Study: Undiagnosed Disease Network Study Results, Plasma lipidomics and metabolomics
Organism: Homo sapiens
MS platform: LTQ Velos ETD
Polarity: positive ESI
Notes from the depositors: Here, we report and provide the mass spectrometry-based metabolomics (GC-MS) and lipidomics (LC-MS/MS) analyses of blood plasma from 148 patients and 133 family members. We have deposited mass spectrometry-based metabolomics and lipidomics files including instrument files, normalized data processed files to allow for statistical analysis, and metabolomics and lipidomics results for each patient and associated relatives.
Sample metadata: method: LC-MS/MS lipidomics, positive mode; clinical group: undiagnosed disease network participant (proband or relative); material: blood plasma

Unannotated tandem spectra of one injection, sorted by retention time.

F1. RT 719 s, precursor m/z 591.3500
peaks = [(123.0595, 3), (255.0032, 3), (273.2192, 5), (285.3583, 2), (289.1577, 3), (313.1244, 3), (335.0555, 3), (345.2127, 3), (347.2242, 4), (349.2604, 3), (375.3712, 3), (377.2157, 3), (403.2648, 3), (405.2110, 4), (433.1928, 3), (459.2407, 3), (461.2528, 15), (473.3423, 3), (487.3026, 3), (491.2783, 4), (493.3133, 3), (503.3175, 12), (515.1599, 6), (517.3183, 7), (529.3407, 4), (531.2836, 15), (533.3968, 10), (545.5659, 5), (546.9491, 6), (555.4268, 7), (556.3159, 5), (572.6819, 6), (573.4338, 45), (574.4288, 27), (582.7930, 8), (591.3582, 100)]

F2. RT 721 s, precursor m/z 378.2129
peaks = [(95.1013, 15), (97.0077, 45), (99.1221, 52), (101.1290, 21), (109.1191, 13), (111.0522, 28), (113.0835, 34), (115.0585, 50), (123.1289, 10), (138.9132, 7), (141.0558, 25), (142.1158, 6), (143.0340, 8), (157.0368, 36), (159.1681, 16), (171.1314, 8), (231.0625, 10), (232.1995, 6), (248.1480, 15), (259.8931, 6), (279.8266, 9), (287.1930, 10), (297.0916, 5), (311.2562, 11), (316.3502, 11), (318.2499, 22), (319.2214, 5), (320.1324, 12), (324.3739, 6), (333.2681, 7), (335.1132, 7), (342.2626, 12), (343.1025, 18), (360.2213, 100), (361.1848, 70), (363.4316, 5)]

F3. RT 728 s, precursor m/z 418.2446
peaks = [(123.1236, 3), (127.1551, 6), (181.0819, 3), (191.1725, 5), (195.1179, 6), (211.2548, 3), (221.1369, 3), (231.1576, 3), (233.1894, 4), (265.1849, 5), (271.0536, 4), (275.0569, 12), (279.1952, 3), (289.1928, 8), (293.1453, 5), (305.1658, 4), (317.0777, 3), (319.2732, 3), (321.1644, 4), (331.1610, 10), (337.2895, 3), (345.2933, 4), (355.3062, 3), (356.2828, 3), (357.2072, 3), (359.2335, 15), (361.1815, 6), (363.2230, 15), (373.3819, 6), (377.7172, 3), (383.2553, 17), (384.2172, 9), (391.4607, 3), (401.2408, 100), (402.2087, 24), (410.6832, 6)]

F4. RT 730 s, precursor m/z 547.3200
peaks = [(177.1937, 4), (197.0909, 7), (229.0975, 4), (263.2462, 5), (267.2332, 5), (269.0512, 4), (287.1691, 6), (291.1306, 5), (295.2092, 5), (303.2354, 5), (327.1289, 5), (343.1598, 4), (373.3610, 7), (401.1672, 5), (415.3092, 6), (417.3098, 25), (425.9606, 4), (427.2996, 4), (459.2389, 15), (471.2664, 6), (473.4569, 7), (485.4114, 6), (487.1490, 24), (488.1364, 7), (489.2585, 22), (501.4531, 6), (503.2180, 9), (511.6957, 13), (512.3703, 17), (524.9690, 5), (528.6497, 18), (529.4069, 100), (530.3132, 54), (536.3053, 5), (538.0836, 8), (538.9609, 4)]

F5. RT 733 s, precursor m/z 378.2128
peaks = [(85.0993, 16), (97.1252, 37), (98.0712, 5), (99.0601, 72), (101.1143, 16), (111.1222, 30), (113.1014, 39), (115.1035, 47), (117.0613, 8), (137.1208, 16), (139.1273, 5), (141.1553, 24), (142.1197, 9), (155.1624, 14), (157.1072, 48), (159.1803, 8), (171.2092, 12), (180.0878, 5), (191.1562, 6), (195.1568, 10), (197.1559, 6), (248.1364, 30), (272.2572, 5), (280.2572, 6), (287.0603, 5), (293.3345, 6), (311.2813, 10), (318.2478, 35), (321.2730, 5), (332.2896, 7), (336.2196, 10), (342.2971, 9), (343.2155, 9), (360.2379, 100), (361.1998, 74), (363.2543, 8)]

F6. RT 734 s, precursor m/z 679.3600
peaks = [(262.2337, 14), (319.1572, 10), (335.1264, 11), (377.2522, 11), (405.3468, 11), (417.2742, 10), (421.2404, 12), (433.1285, 11), (435.3078, 13), (447.3776, 12), (479.3621, 13), (491.2539, 23), (493.3503, 12), (505.1119, 12), (521.4637, 11), (549.3671, 45), (565.4034, 10), (575.4437, 11), (591.3458, 29), (603.5664, 11), (605.4738, 18), (619.1996, 43), (620.3041, 15), (621.3581, 88), (622.5029, 10), (623.4129, 12), (633.3547, 16), (635.4088, 19), (643.3013, 17), (644.3043, 13), (645.4269, 15), (649.5546, 11), (661.3571, 100), (662.5073, 89), (663.4485, 21), (671.8136, 16)]

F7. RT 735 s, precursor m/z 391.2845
peaks = [(97.0695, 5), (99.0696, 6), (101.1312, 4), (111.0805, 4), (113.0887, 34), (114.1012, 16), (115.1249, 3), (123.0544, 5), (125.1187, 2), (127.1427, 2), (149.0220, 100), (150.0290, 40), (153.1067, 3), (155.0925, 3), (157.1491, 5), (167.0234, 15), (168.0246, 4), (171.0884, 3), (235.7987, 2), (261.0843, 7), (262.1007, 21), (279.1205, 46), (280.2353, 65), (329.2611, 3), (332.2840, 3), (333.1564, 3), (334.2003, 4), (341.1490, 2), (346.2079, 2), (348.2610, 3), (356.3240, 7), (357.2377, 10), (373.3891, 2), (374.2682, 24), (375.3112, 37), (376.1580, 4)]

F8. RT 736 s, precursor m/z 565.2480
peaks = [(215.1302, 3), (241.2039, 4), (243.1731, 1), (271.1793, 11), (279.0261, 4), (335.1360, 16), (453.0813, 6), (509.1420, 100), (509.7806, 2)]

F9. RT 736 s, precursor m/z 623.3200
peaks = [(147.1172, 7), (148.1204, 3), (189.1641, 3), (190.1673, 2), (223.0522, 2), (239.0471, 2), (244.9978, 8), (246.0013, 2), (295.1097, 3), (296.1130, 3), (321.0290, 3), (322.0323, 2), (377.0921, 6), (378.0958, 6), (433.1547, 38), (434.1581, 58), (435.1608, 12), (510.1897, 2), (566.2522, 3), (623.3175, 100)]

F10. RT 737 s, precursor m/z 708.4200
peaks = [(163.1766, 5), (366.1725, 6), (377.2457, 6), (379.3906, 8), (383.4050, 7), (392.6744, 5), (394.1890, 5), (396.4374, 5), (398.1666, 6), (404.3432, 14), (423.3480, 6), (435.1682, 5), (462.1413, 8), (463.1784, 5), (464.4032, 7), (478.3039, 7), (520.3628, 17), (535.2802, 7), (578.4865, 28), (581.5020, 6), (587.2236, 5), (588.6126, 6), (594.4246, 5), (621.3226, 100), (622.3839, 6), (648.6396, 25), (650.5790, 15), (655.4722, 6), (664.5611, 9), (668.9379, 12), (672.6038, 10), (673.5990, 22), (678.4104, 7), (689.7238, 6), (690.5144, 38), (691.5183, 27)]

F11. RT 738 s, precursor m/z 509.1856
peaks = [(223.0579, 12), (241.0781, 1), (279.1190, 9), (297.1444, 1), (397.0584, 4), (453.1206, 100), (453.7866, 2)]

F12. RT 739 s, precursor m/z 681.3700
peaks = [(251.2170, 5), (262.1859, 11), (307.2739, 4), (337.2097, 6), (349.2886, 4), (351.2140, 5), (363.2073, 4), (377.2397, 5), (381.2130, 4), (393.4127, 5), (419.3550, 8), (435.2885, 6), (451.3563, 4), (479.3065, 4), (493.2915, 9), (500.6045, 10), (501.4807, 6), (507.5259, 5), (509.3091, 6), (549.5103, 5), (551.3760, 18), (553.4125, 4), (567.3428, 6), (583.3095, 6), (592.4023, 4), (593.4803, 8), (607.6141, 7), (620.4424, 5), (621.3698, 48), (622.3998, 100), (623.4548, 7), (639.4673, 11), (663.5021, 9), (664.4584, 5), (671.9725, 6), (673.0660, 14)]

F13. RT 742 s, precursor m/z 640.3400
peaks = [(237.0974, 2), (283.3252, 4), (311.3047, 2), (378.0045, 2), (385.3332, 2), (387.2379, 3), (388.3246, 3), (395.1713, 2), (409.3050, 2), (419.3887, 2), (433.1526, 6), (434.1462, 12), (441.3804, 1), (501.9634, 2), (509.4691, 2), (510.4880, 4), (535.5020, 3), (536.3780, 2), (552.2488, 2), (563.2592, 3), (566.2637, 5), (577.4944, 3), (580.4291, 7), (582.4803, 3), (583.4498, 4), (584.3152, 14), (595.7231, 2), (596.5560, 2), (604.4915, 3), (605.5345, 4), (608.3497, 1), (612.6655, 2), (622.2830, 11), (623.4450, 100), (631.3317, 2), (631.9503, 3)]

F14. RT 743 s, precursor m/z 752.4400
peaks = [(320.3431, 13), (405.3226, 12), (422.2398, 13), (449.4047, 16), (506.0641, 16), (519.0172, 14), (536.4165, 20), (537.1272, 13), (564.7288, 20), (579.5766, 28), (593.5054, 22), (608.9807, 16), (621.5159, 65), (622.5062, 49), (636.5621, 16), (639.5032, 17), (654.2694, 17), (662.6512, 16), (664.9416, 13), (667.3297, 15), (676.5536, 31), (678.2758, 24), (679.3883, 15), (684.4291, 18), (692.0956, 38), (693.1552, 14), (694.5657, 19), (699.5010, 21), (708.5760, 21), (717.4786, 27), (720.5958, 17), (722.3911, 19), (733.7679, 21), (734.6964, 100), (735.6924, 81), (743.3527, 22)]

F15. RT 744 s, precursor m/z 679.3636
peaks = [(198.2040, 44), (223.0766, 20), (235.1202, 23), (309.1909, 35), (337.2438, 20), (357.2915, 35), (362.8769, 51), (375.3597, 33), (379.2606, 87), (389.2607, 52), (393.3736, 23), (395.4800, 26), (407.0654, 36), (411.4021, 39), (416.3206, 24), (421.2765, 17), (423.2466, 34), (491.3290, 19), (492.5776, 25), (496.7643, 20), (502.9692, 21), (523.7334, 23), (548.5081, 89), (549.2668, 56), (555.5045, 44), (563.0969, 100), (579.3442, 36), (589.1861, 48), (591.3038, 67), (603.3368, 35), (616.2231, 44), (619.9400, 27), (623.6978, 22), (661.6768, 69), (662.5335, 43), (670.4722, 45)]

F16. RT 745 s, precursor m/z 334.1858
peaks = [(109.1384, 5), (123.0293, 9), (155.0867, 3), (157.1288, 4), (159.1114, 3), (160.8922, 6), (177.2254, 4), (193.0731, 7), (205.0959, 10), (209.0771, 3), (213.2009, 6), (215.2525, 4), (221.1967, 3), (223.0620, 33), (225.0202, 5), (235.1859, 3), (239.2585, 3), (243.2497, 45), (247.1971, 14), (249.1239, 4), (261.1901, 4), (265.1937, 3), (271.1369, 24), (275.2203, 12), (277.1018, 31), (279.1304, 100), (281.2358, 8), (283.3049, 6), (289.3612, 3), (291.1270, 6), (293.2937, 5), (299.2612, 7), (305.2874, 7), (307.3514, 4), (317.2814, 69), (318.2026, 5)]

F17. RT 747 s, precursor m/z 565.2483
peaks = [(159.1217, 1), (215.1237, 4), (241.2009, 4), (243.2826, 2), (271.2301, 10), (279.1745, 5), (335.1497, 16), (453.1269, 5), (505.2886, 1), (509.2309, 100), (547.4252, 4), (548.3771, 1)]

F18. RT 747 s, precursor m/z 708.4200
peaks = [(153.1772, 14), (245.0849, 14), (295.2486, 15), (307.1294, 17), (360.1684, 15), (362.2974, 15), (366.1969, 17), (386.9160, 15), (406.2531, 16), (417.3394, 19), (437.4720, 16), (438.3700, 24), (463.2273, 22), (480.2856, 23), (502.4469, 16), (535.3767, 16), (548.3247, 16), (577.3781, 22), (578.3719, 39), (605.6506, 15), (608.2098, 25), (621.0352, 56), (621.7413, 29), (622.7419, 16), (634.5693, 35), (644.5110, 22), (648.3668, 54), (650.5808, 49), (661.6414, 27), (663.8182, 14), (664.4474, 26), (672.5090, 36), (673.3965, 54), (677.2778, 14), (690.4412, 100), (691.4590, 71)]

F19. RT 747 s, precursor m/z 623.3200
peaks = [(147.1170, 8), (148.1204, 5), (189.1641, 2), (190.1663, 2), (215.1443, 1), (216.1483, 2), (223.0529, 4), (239.0466, 2), (240.0511, 2), (244.9977, 7), (246.0015, 2), (271.2071, 2), (272.2102, 2), (273.2133, 3), (279.1168, 2), (280.1175, 3), (295.1095, 4), (296.1129, 3), (321.0296, 4), (322.0324, 2), (352.1742, 2), (377.0908, 7), (378.0956, 7), (433.1546, 36), (434.1579, 56), (435.1607, 14), (454.1302, 1), (455.1338, 1), (510.1865, 3), (511.1938, 4), (566.2476, 3), (567.2521, 1), (623.3176, 100)]

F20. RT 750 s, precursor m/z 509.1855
peaks = [(223.0780, 11), (241.0816, 1), (279.0864, 10), (294.9476, 1), (297.1428, 1), (309.1949, 1), (323.2606, 1), (335.1884, 1), (379.2628, 2), (395.2743, 2), (397.0953, 6), (409.0503, 1), (421.2375, 3), (437.2360, 1), (447.3403, 1), (449.3796, 5), (451.1228, 3), (453.1180, 100), (454.2293, 1), (463.4564, 1), (465.3439, 2), (473.3538, 1), (490.4773, 3), (491.3831, 9), (492.3074, 2)]

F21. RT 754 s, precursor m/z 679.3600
peaks = [(239.0988, 6), (319.1877, 6), (335.2262, 6), (363.1985, 6), (391.1549, 7), (393.2151, 6), (407.2373, 11), (409.1152, 6), (419.2838, 9), (423.2646, 7), (435.2109, 9), (447.1979, 7), (451.2360, 7), (465.1295, 9), (477.3613, 7), (479.2578, 11), (489.3993, 7), (491.2653, 10), (505.3147, 7), (507.3970, 7), (537.3925, 6), (547.2152, 6), (549.2807, 30), (565.2133, 7), (577.3403, 8), (579.3674, 10), (591.3943, 16), (605.3522, 10), (619.3572, 46), (621.3352, 31), (623.3790, 12), (643.4826, 7), (644.5190, 8), (660.3312, 10), (661.4280, 100), (662.4261, 51)]

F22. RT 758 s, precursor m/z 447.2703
peaks = [(99.0387, 14), (101.1364, 6), (109.0877, 8), (113.0393, 10), (115.1454, 14), (125.0949, 5), (137.1478, 6), (141.1126, 16), (142.1732, 8), (157.1575, 12), (169.1360, 21), (183.1426, 4), (187.1161, 6), (204.1841, 9), (229.1914, 6), (289.3148, 6), (290.2546, 15), (301.2251, 6), (308.2849, 5), (318.2212, 33), (371.3138, 10), (373.2487, 4), (381.2688, 7), (385.2016, 6), (388.4178, 6), (390.3853, 5), (395.1453, 5), (397.2796, 6), (403.1717, 17), (412.4164, 9), (413.2610, 29), (430.3530, 35), (431.2387, 100), (432.2419, 5), (439.3274, 5), (440.0466, 5)]

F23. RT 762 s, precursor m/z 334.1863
peaks = [(85.0675, 7), (99.0180, 24), (101.0490, 25), (109.0615, 18), (111.0670, 14), (113.0983, 19), (115.0419, 21), (122.0799, 5), (123.0964, 25), (124.9448, 14), (137.1503, 6), (138.9736, 5), (141.1185, 9), (143.1600, 6), (149.0869, 23), (155.0221, 10), (157.1274, 14), (165.1234, 7), (167.0759, 12), (169.0290, 26), (171.0934, 26), (183.0764, 8), (187.0603, 8), (203.1608, 11), (215.1409, 23), (243.1209, 7), (257.0870, 10), (267.1085, 7), (273.1177, 5), (274.2501, 14), (276.2312, 10), (288.2152, 8), (292.1949, 6), (299.2047, 23), (316.2198, 82), (317.1695, 100)]

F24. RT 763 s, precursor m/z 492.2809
peaks = [(109.0956, 6), (111.0636, 9), (113.0571, 18), (115.1313, 7), (123.1161, 14), (125.1090, 8), (137.1439, 6), (155.0574, 7), (157.1785, 19), (215.1060, 6), (248.2056, 8), (271.1122, 5), (287.2189, 7), (317.2962, 6), (360.2446, 6), (362.2067, 40), (377.4209, 6), (394.1169, 7), (415.2977, 15), (417.3194, 9), (429.1338, 6), (432.3979, 19), (433.3661, 7), (434.3362, 10), (441.2878, 6), (446.2162, 6), (447.4154, 14), (450.3352, 6), (456.3993, 10), (457.3271, 30), (464.4337, 5), (473.4150, 17), (474.4343, 100), (475.2999, 83), (483.3166, 15), (483.9451, 14)]

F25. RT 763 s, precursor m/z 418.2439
peaks = [(85.1021, 4), (123.1269, 4), (149.0534, 6), (179.1907, 4), (195.1930, 5), (233.1928, 6), (249.1709, 5), (261.2221, 5), (265.2751, 5), (275.2240, 31), (279.1640, 3), (289.2539, 3), (293.1500, 17), (305.2527, 5), (307.2840, 6), (313.2227, 3), (317.2471, 4), (319.2417, 4), (331.3571, 9), (335.2393, 5), (337.1712, 4), (345.3235, 5), (355.6950, 7), (359.2657, 18), (360.2121, 4), (361.2545, 14), (362.1711, 4), (363.1991, 27), (371.2649, 4), (373.1933, 10), (375.2559, 9), (377.2911, 7), (383.2989, 6), (384.2567, 11), (401.1905, 100), (402.3286, 30)]

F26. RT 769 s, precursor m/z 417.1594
peaks = [(147.0061, 2), (159.0602, 1), (165.1240, 1), (187.1109, 1), (211.0421, 1), (215.2136, 3), (223.0371, 2), (225.1028, 1), (229.0468, 3), (271.2040, 2), (279.1671, 8), (297.1807, 1), (305.0577, 6), (335.1649, 16), (361.1100, 36), (387.2215, 1), (399.3244, 2), (400.2878, 1), (417.1567, 100)]

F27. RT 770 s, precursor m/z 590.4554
peaks = [(123.1153, 4), (141.0862, 2), (157.0248, 3), (169.0820, 4), (184.1081, 4), (211.2224, 3), (253.2790, 3), (255.0864, 3), (269.2736, 2), (271.2001, 2), (313.2775, 2), (346.1918, 3), (373.2195, 3), (386.6635, 2), (399.1383, 2), (417.2367, 4), (431.2285, 2), (441.3539, 2), (443.3085, 2), (459.3394, 2), (460.2548, 7), (495.3609, 2), (502.3725, 4), (512.7701, 3), (513.4178, 5), (514.2725, 2), (530.2949, 12), (531.3422, 4), (532.3170, 4), (533.2295, 2), (537.3220, 4), (539.3811, 3), (546.2461, 3), (555.1979, 24), (572.2884, 31), (573.3763, 100)]

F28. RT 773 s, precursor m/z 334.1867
peaks = [(99.1337, 11), (111.1334, 7), (115.1327, 14), (123.0636, 16), (125.1220, 7), (129.1246, 4), (131.0869, 10), (141.1242, 5), (149.1781, 16), (151.1516, 4), (154.9496, 8), (157.1252, 16), (167.1732, 9), (169.2024, 18), (171.2090, 24), (183.2055, 11), (185.1880, 7), (203.1380, 4), (211.1278, 3), (233.1756, 5), (236.1171, 5), (241.2415, 5), (243.9054, 7), (256.9769, 6), (265.3070, 4), (267.1892, 5), (272.3146, 5), (274.3262, 10), (275.0863, 7), (276.1777, 5), (278.1864, 4), (288.3330, 8), (298.1478, 6), (299.1963, 16), (316.2639, 60), (317.2508, 100)]

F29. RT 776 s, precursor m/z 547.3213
peaks = [(265.2248, 4), (269.2419, 4), (309.2306, 5), (319.2285, 4), (331.2094, 5), (343.2045, 4), (357.1584, 7), (373.1173, 5), (375.2956, 4), (376.9344, 4), (385.2527, 4), (387.0964, 4), (392.4275, 6), (393.4803, 4), (401.2349, 3), (415.1806, 6), (417.2502, 18), (433.2996, 7), (447.3584, 5), (459.2512, 16), (471.3490, 6), (473.2465, 4), (483.5035, 3), (487.1898, 16), (488.3346, 4), (489.2521, 15), (501.3443, 7), (503.2902, 9), (505.1543, 4), (511.3183, 12), (512.2720, 10), (528.4503, 36), (529.4206, 100), (530.4731, 38), (536.1800, 5), (538.3862, 4)]

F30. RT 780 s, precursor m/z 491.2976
peaks = [(111.0284, 7), (113.0735, 10), (123.0248, 12), (127.1231, 5), (131.1142, 5), (139.0864, 6), (141.1163, 5), (155.0439, 5), (157.1610, 13), (169.0804, 6), (213.1365, 10), (248.2096, 9), (255.2267, 5), (360.9975, 8), (362.1678, 35), (403.2303, 6), (404.2538, 9), (405.0581, 5), (414.9605, 7), (417.2460, 8), (418.2294, 8), (425.2822, 6), (430.1630, 5), (432.1992, 25), (433.0998, 4), (434.2939, 11), (441.2665, 5), (446.3210, 7), (447.3147, 7), (455.4381, 5), (457.0247, 34), (473.3866, 19), (474.4791, 100), (475.3384, 59), (483.3393, 7), (483.9661, 11)]

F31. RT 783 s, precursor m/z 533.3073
peaks = [(155.1287, 4), (253.0682, 5), (255.0419, 6), (271.1727, 5), (273.3077, 5), (275.1911, 6), (289.2278, 5), (303.1612, 8), (343.1923, 6), (345.2770, 7), (347.2837, 6), (375.3253, 6), (393.3548, 5), (403.3885, 23), (417.3181, 5), (419.2752, 8), (433.4803, 4), (435.3036, 5), (443.2439, 5), (445.4028, 20), (457.2781, 6), (459.3132, 12), (473.2870, 48), (474.1857, 6), (475.2910, 30), (487.4651, 8), (489.4303, 14), (491.3878, 7), (497.3383, 21), (498.3377, 14), (501.4536, 6), (514.5916, 27), (515.3845, 100), (516.4099, 41), (521.7025, 9), (524.8778, 77)]

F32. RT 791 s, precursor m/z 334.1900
peaks = [(73.0796, 5), (98.9138, 19), (101.0556, 27), (109.1324, 12), (111.1198, 10), (113.0499, 18), (115.0749, 19), (123.1071, 10), (125.1525, 5), (131.0897, 4), (137.1295, 6), (139.1477, 7), (141.1864, 13), (145.1737, 5), (146.1222, 6), (149.1308, 17), (151.0856, 8), (153.2006, 5), (155.1302, 8), (157.0788, 15), (165.1503, 6), (167.1446, 19), (169.1649, 26), (171.1783, 30), (203.1827, 7), (204.1403, 8), (211.2061, 4), (215.2301, 14), (221.1234, 7), (273.2755, 4), (288.1290, 9), (290.1817, 4), (299.2379, 12), (306.3067, 5), (316.2377, 52), (317.1757, 100)]

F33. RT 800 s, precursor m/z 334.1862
peaks = [(97.0352, 23), (99.1319, 16), (101.0134, 21), (109.1210, 24), (111.1110, 16), (113.0328, 17), (115.1046, 20), (123.1338, 8), (125.1696, 8), (127.0861, 7), (137.1821, 6), (138.9919, 7), (149.1129, 27), (153.1102, 7), (157.1334, 13), (167.1353, 14), (169.0785, 21), (171.0725, 43), (173.1346, 5), (182.1000, 5), (193.1331, 5), (203.1956, 4), (204.0908, 6), (213.0568, 4), (215.1842, 13), (246.1216, 5), (257.1907, 5), (267.1595, 9), (271.1589, 10), (274.2895, 13), (278.2409, 6), (292.0438, 6), (299.1653, 16), (306.2263, 4), (316.2021, 100), (317.1151, 83)]

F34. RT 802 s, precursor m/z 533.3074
peaks = [(269.1909, 6), (287.2660, 6), (290.9133, 7), (305.1665, 7), (333.3773, 6), (343.2365, 14), (345.3000, 8), (347.3936, 6), (360.3215, 7), (361.2926, 7), (363.2726, 7), (389.3636, 7), (391.3420, 7), (401.3251, 6), (403.3090, 22), (419.2950, 7), (429.0288, 6), (433.3174, 9), (435.1708, 6), (445.2586, 21), (457.2682, 8), (459.3708, 9), (473.2155, 39), (473.9099, 10), (475.1867, 29), (487.4611, 9), (489.2798, 8), (491.1475, 7), (497.4234, 18), (498.2515, 15), (514.5991, 11), (515.4396, 100), (516.4130, 58), (524.8535, 82), (525.4921, 8), (527.6396, 6)]

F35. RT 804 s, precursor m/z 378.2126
peaks = [(99.0522, 61), (101.1231, 26), (109.0862, 12), (111.1431, 22), (113.1196, 54), (114.0330, 9), (121.1559, 9), (123.0898, 38), (131.1389, 12), (139.1005, 18), (141.1416, 31), (142.1623, 16), (157.1233, 61), (169.0420, 10), (171.1576, 10), (191.1579, 8), (205.1534, 11), (231.1635, 18), (248.1822, 44), (261.2127, 14), (273.2284, 7), (290.1405, 7), (295.2446, 7), (299.1755, 8), (315.1044, 8), (318.1378, 27), (319.1454, 8), (320.2847, 15), (327.2317, 9), (332.2901, 11), (335.9521, 6), (342.1752, 10), (343.2450, 16), (360.3008, 100), (361.1768, 77), (363.2280, 7)]

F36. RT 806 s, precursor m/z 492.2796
peaks = [(99.0570, 5), (109.0691, 6), (111.0778, 14), (113.0901, 11), (115.1088, 9), (123.1237, 16), (125.0755, 12), (131.1166, 6), (141.1528, 10), (157.0640, 20), (179.1405, 7), (181.0917, 6), (213.1450, 7), (239.2594, 8), (248.1474, 13), (270.2076, 26), (319.1553, 6), (341.6555, 5), (362.1586, 50), (378.2651, 8), (404.3931, 9), (425.2862, 7), (429.1907, 5), (432.2094, 47), (433.2497, 8), (434.2770, 13), (439.2592, 5), (445.8365, 6), (446.4935, 6), (447.4886, 9), (457.0765, 38), (464.5491, 7), (473.4789, 34), (474.3705, 100), (475.2038, 83), (483.7854, 22)]

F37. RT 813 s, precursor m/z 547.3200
peaks = [(123.1634, 6), (177.2101, 5), (197.1135, 7), (211.2140, 7), (253.1701, 6), (269.0970, 5), (271.2728, 5), (319.2587, 5), (328.2637, 5), (329.1529, 5), (343.2498, 8), (359.3901, 7), (373.3562, 7), (374.2451, 6), (403.2811, 5), (415.1882, 5), (417.3170, 39), (431.4167, 6), (443.4212, 7), (447.3236, 6), (459.3060, 19), (471.4196, 9), (473.5459, 8), (485.3810, 7), (487.3057, 34), (488.1812, 6), (489.3892, 23), (503.3113, 12), (505.3430, 6), (511.5265, 19), (512.4127, 11), (515.3644, 6), (528.8779, 51), (529.5604, 100), (530.4608, 67), (538.7502, 9)]

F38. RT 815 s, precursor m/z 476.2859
peaks = [(113.1344, 4), (253.1953, 3), (255.2232, 6), (271.2528, 3), (279.2233, 3), (281.1452, 3), (299.0808, 4), (323.2981, 4), (329.1013, 3), (331.1350, 5), (333.2840, 4), (345.1144, 5), (347.1998, 11), (357.1479, 4), (359.2988, 4), (361.3171, 4), (363.2476, 4), (365.1660, 4), (377.2536, 7), (379.1881, 4), (389.3142, 8), (400.3654, 3), (403.2401, 5), (415.2802, 11), (417.2507, 28), (419.3041, 13), (421.3671, 7), (431.3095, 12), (433.3469, 7), (441.2896, 16), (442.3171, 7), (449.3150, 5), (459.3641, 100), (460.3174, 64), (468.7860, 8), (469.4733, 4)]

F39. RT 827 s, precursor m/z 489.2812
peaks = [(123.1194, 5), (194.8331, 5), (215.1876, 6), (271.1911, 7), (283.1495, 9), (289.0734, 8), (299.1999, 5), (317.2014, 13), (319.2242, 6), (327.2409, 6), (335.2236, 6), (359.2707, 12), (375.4134, 6), (377.1227, 32), (385.2534, 5), (401.1844, 16), (405.2235, 4), (412.2884, 7), (414.2881, 5), (415.3421, 5), (427.3423, 6), (428.7024, 10), (429.3181, 20), (430.3358, 6), (431.2895, 17), (433.3065, 10), (443.4136, 10), (445.1963, 8), (447.3095, 5), (453.4865, 7), (454.3056, 15), (470.4757, 10), (471.3876, 100), (472.2978, 51), (477.8953, 5), (480.8392, 62)]

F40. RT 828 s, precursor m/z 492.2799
peaks = [(111.0609, 11), (113.0198, 11), (122.9762, 13), (125.1620, 6), (131.1142, 6), (137.1193, 4), (138.9963, 5), (141.1622, 6), (157.0826, 11), (179.0931, 5), (213.2378, 8), (236.2327, 5), (246.8700, 5), (248.1294, 11), (270.2699, 36), (287.1050, 6), (319.2834, 5), (346.3417, 7), (361.3550, 6), (362.2685, 25), (376.3199, 5), (404.4085, 4), (415.2604, 5), (417.3195, 5), (418.2767, 5), (431.3655, 5), (432.2945, 28), (433.2450, 5), (434.3559, 9), (436.2207, 5), (447.4705, 11), (456.1767, 9), (457.3124, 15), (474.2846, 100), (475.2571, 68), (483.7640, 26)]
